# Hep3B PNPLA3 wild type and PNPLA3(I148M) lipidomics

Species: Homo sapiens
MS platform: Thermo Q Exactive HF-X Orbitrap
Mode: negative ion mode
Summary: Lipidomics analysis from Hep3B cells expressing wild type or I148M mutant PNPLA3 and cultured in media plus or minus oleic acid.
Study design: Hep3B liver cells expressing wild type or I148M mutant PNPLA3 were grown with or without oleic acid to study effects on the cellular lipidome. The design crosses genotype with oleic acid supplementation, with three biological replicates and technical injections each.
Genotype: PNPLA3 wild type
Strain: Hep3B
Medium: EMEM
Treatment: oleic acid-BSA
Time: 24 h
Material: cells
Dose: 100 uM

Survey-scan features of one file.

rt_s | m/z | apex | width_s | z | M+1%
1111 | 210.8835 | 4.0e4 | 7 | - | -
1111 | 249.0352 | 4.0e4 | 22 | - | -
1113 | 1537.9328 | 5.9e4 | 5 | 1 | 67
1113 | 874.6923 | 5.6e4 | 32 | - | -
1113 | 846.7552 | 4.7e4 | 10 | 1 | 57
1114 | 1469.9444 | 1.0e5 | 11 | 1 | 101
1115 | 1409.9496 | 1.7e5 | 9 | 1 | 74
1115 | 748.6460 | 2.2e5 | 5 | 1 | 46
1115 | 670.6277 | 4.4e4 | 4 | - | -
1116 | 1345.9172 | 7.4e4 | 11 | 1 | 90
1116 | 795.6356 | 5.1e4 | 41 | - | -
1118 | 916.7020 | 1.2e5 | 21 | - | -
1119 | 1393.9136 | 7.7e4 | 12 | 1 | 99
1119 | 1497.9721 | 4.2e4 | 15 | - | -
1120 | 790.6549 | 2.9e5 | 7 | 1 | 47
1120 | 848.6753 | 6.4e4 | 20 | - | -
1120 | 712.6382 | 5.5e4 | 8 | - | -
1120 | 739.6578 | 4.4e4 | 6 | - | -
1121 | 1435.9668 | 1.1e5 | 7 | 1 | 81
1121 | 890.6863 | 7.2e4 | 17 | - | -
1121 | 917.7055 | 7.0e4 | 26 | - | -
1123 | 1419.9301 | 2.9e5 | 11 | 1 | 90
1123 | 1487.9165 | 9.9e4 | 8 | - | -
1123 | 698.9726 | 7.5e4 | 8 | 2 | 63
1123 | 1012.8155 | 4.4e4 | 26 | - | -
1123 | 1489.9225 | 4.0e4 | 14 | - | -
1123 | 737.5805 | 9.8e4 | 125 | - | -
1123 | 1555.9051 | 5.3e4 | 11 | 1 | 104
1123 | 891.6890 | 4.1e4 | 25 | - | -
1124 | 757.6464 | 4.0e4 | 97 | - | -
1125 | 698.4715 | 8.8e4 | 8 | - | -
1125 | 1488.9206 | 8.8e4 | 9 | - | -
1126 | 1011.8112 | 5.5e4 | 18 | - | -
1127 | 1474.9807 | 1.8e5 | 20 | - | -
1127 | 473.2825 | 1.0e5 | 21 | - | -
1127 | 1582.9222 | 7.3e4 | 10 | 1 | 58
1127 | 820.7402 | 7.1e4 | 7 | 1 | 68
1127 | 741.5691 | 4.2e4 | 64 | - | -
1127 | 1718.8976 | 4.0e4 | 7 | - | -
1128 | 711.4792 | 1.5e5 | 9 | 2 | 86
1128 | 715.6127 | 8.4e4 | 133 | - | -
1128 | 297.1621 | 3.9e4 | 59 | - | -
1129 | 859.5878 | 2.9e5 | 82 | 1 | 62
1129 | 735.5816 | 2.3e5 | 138 | - | -
1129 | 551.5408 | 2.1e5 | 96 | - | -
1129 | 846.7557 | 1.4e5 | 5 | 1 | 56
1129 | 727.6477 | 5.3e4 | 64 | - | -
1129 | 637.5900 | 5.1e4 | 35 | - | -
1129 | 1649.9066 | 4.8e4 | 11 | 1 | 92
1129 | 1495.9604 | 4.6e4 | 10 | 1 | 90
1129 | 902.7431 | 4.3e4 | 5 | - | -
1130 | 834.7558 | 1.4e5 | 5 | 1 | 59
1130 | 839.6184 | 8.4e4 | 76 | 1 | 66
1130 | 1581.9204 | 7.9e4 | 8 | - | -
1130 | 214.4750 | 6.0e4 | 15 | - | -
1130 | 525.4705 | 4.0e4 | 102 | - | -
1130 | 1513.9319 | 1.4e5 | 9 | 1 | 103
1130 | 856.6801 | 5.4e4 | 13 | - | -
1130 | 716.6164 | 4.4e4 | 20 | - | -
1130 | 812.5853 | 3.9e4 | 66 | - | -
1131 | 1017.8372 | 4.2e4 | 78 | - | -
1132 | 582.5308 | 4.8e4 | 46 | - | -
1132 | 474.2859 | 4.2e4 | 39 | - | -
1133 | 1385.9478 | 1.3e5 | 11 | 1 | 70
1133 | 1540.9527 | 9.6e4 | 7 | 1 | 41
1133 | 724.4865 | 8.3e4 | 10 | 1 | 47
1133 | 659.4542 | 4.7e4 | 24 | - | -
1134 | 1471.9608 | 2.8e5 | 10 | 1 | 85
1134 | 629.4431 | 4.7e4 | 29 | - | -
1134 | 249.0339 | 4.6e4 | 11 | - | -
1134 | 595.5675 | 4.0e4 | 115 | - | -
1135 | 230.9859 | 4.0e4 | 66 | - | -
1136 | 1539.9491 | 8.7e4 | 10 | - | -
1136 | 724.9889 | 8.3e4 | 9 | 2 | 47
1137 | 1607.9345 | 5.4e4 | 8 | 1 | 95
1138 | 1411.9635 | 2.6e5 | 9 | 1 | 78
1138 | 248.8890 | 4.7e4 | 8 | - | -
1139 | 967.8451 | 5.1e4 | 8 | 1 | 65
1139 | 1433.9460 | 4.6e4 | 11 | - | -
1140 | 748.6183 | 4.7e4 | 97 | - | -
1141 | 1476.9971 | 2.2e5 | 20 | - | -
1141 | 1497.9741 | 4.0e4 | 20 | 1 | 110
1143 | 1395.9304 | 4.7e4 | 17 | - | -
1143 | 1459.9608 | 4.1e4 | 11 | 1 | 110
1144 | 1437.9809 | 2.0e5 | 10 | 1 | 103
1144 | 248.8856 | 6.0e4 | 10 | - | -
1145 | 1373.9477 | 2.2e5 | 11 | 1 | 83
1145 | 1557.9212 | 5.9e4 | 13 | - | -
1145 | 504.9364 | 4.2e4 | 12 | - | -
1145 | 1499.9875 | 4.0e4 | 22 | - | -
1146 | 520.9099 | 3.4e5 | 12 | - | -
1146 | 699.4789 | 7.4e4 | 9 | 2 | 87
1146 | 214.4720 | 7.0e4 | 36 | - | -
1146 | 1421.9458 | 2.0e5 | 11 | 1 | 90
1146 | 846.7558 | 1.3e5 | 9 | - | -
1146 | 820.7405 | 1.3e5 | 5 | 1 | 50
1146 | 888.7267 | 4.5e4 | 4 | - | -
1147 | 552.5442 | 1.0e5 | 63 | - | -
1147 | 822.7549 | 9.8e4 | 5 | 1 | 50
1147 | 1558.9309 | 5.0e4 | 13 | 1 | 38
